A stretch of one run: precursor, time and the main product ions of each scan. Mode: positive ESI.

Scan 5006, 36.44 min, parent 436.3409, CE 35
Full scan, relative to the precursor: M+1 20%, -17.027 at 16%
148.9789 = 42; 390.3920 = 124; 391.0162 = 999; 417.8165 = 33; 419.0343 = 87

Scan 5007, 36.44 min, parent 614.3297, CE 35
429.4573 = 33; 459.4368 = 183; 475.7949 = 99; 541.5640 = 117; 546.2557 = 126; 547.5268 = 75; 554.9180 = 163; 559.8310 = 111; 567.9096 = 192; 569.0106 = 72; 570.8148 = 277; 571.4754 = 107; 572.7648 = 84; 574.4976 = 129; 578.7881 = 44; 585.2559 = 61; 586.8835 = 113; 595.7632 = 999; 597.2142 = 427; 605.2250 = 302

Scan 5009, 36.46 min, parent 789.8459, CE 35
463.4791 = 752; 643.5667 = 109; 711.4813 = 372; 743.2228 = 135; 744.2441 = 999; 761.7802 = 718; 762.5530 = 244; 781.4432 = 525

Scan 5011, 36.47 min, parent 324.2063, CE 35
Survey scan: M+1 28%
212.1389 = 27; 268.1531 = 999

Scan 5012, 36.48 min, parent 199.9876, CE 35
158.9283 = 999

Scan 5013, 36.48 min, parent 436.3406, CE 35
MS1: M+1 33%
148.9271 = 45; 166.8376 = 23; 278.9337 = 49; 390.9909 = 999; 394.8765 = 74; 415.4881 = 35; 417.9568 = 41; 418.9276 = 83

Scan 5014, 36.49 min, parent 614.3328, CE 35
425.5027 = 116; 555.8148 = 136; 568.1647 = 290; 570.5220 = 313; 571.4753 = 162; 572.6982 = 558; 578.0866 = 510; 582.1964 = 264; 585.5762 = 84; 589.8294 = 118; 594.0696 = 204; 595.9713 = 999; 604.1357 = 237

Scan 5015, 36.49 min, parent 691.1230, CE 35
526.1183 = 127; 560.3519 = 68; 590.7207 = 385; 596.7722 = 95; 598.5172 = 291; 604.6320 = 116; 618.6966 = 202; 634.7927 = 46; 645.2034 = 78; 646.9114 = 124; 651.5815 = 999; 652.4667 = 219; 654.7336 = 117; 660.9991 = 304; 664.1858 = 560; 672.9626 = 143; 674.0988 = 324

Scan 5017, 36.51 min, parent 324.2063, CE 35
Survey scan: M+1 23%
212.1768 = 26; 268.1680 = 999

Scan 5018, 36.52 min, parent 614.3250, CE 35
203.0977 = 246; 355.4360 = 407; 423.1663 = 169; 509.4514 = 119; 515.8240 = 390; 520.1068 = 333; 523.2055 = 159; 549.7930 = 315; 557.7351 = 160; 567.5767 = 788; 568.3250 = 293; 568.9462 = 497; 570.8750 = 126; 572.4388 = 741; 573.0859 = 260; 577.7792 = 999; 579.1733 = 221; 584.3961 = 319; 591.5965 = 236; 595.7479 = 847; 598.9884 = 177

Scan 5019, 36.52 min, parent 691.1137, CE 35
497.7852 = 489; 633.2413 = 355; 633.9962 = 252; 636.7252 = 774; 645.1127 = 732; 646.3121 = 391; 649.6687 = 799; 655.0472 = 146; 673.0239 = 507; 677.0540 = 999

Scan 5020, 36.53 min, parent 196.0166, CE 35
89.0576 = 22; 109.9054 = 42; 110.9819 = 23; 132.9975 = 22; 137.9787 = 999; 139.1280 = 118; 151.0204 = 64; 152.0860 = 27; 154.8777 = 819; 163.0501 = 35; 177.1461 = 42; 178.1361 = 73

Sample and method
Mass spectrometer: LTQ-FT (Thermo Fisher Scientific)
Sample: blank or medium control
Data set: LC-MS analysis of parsley
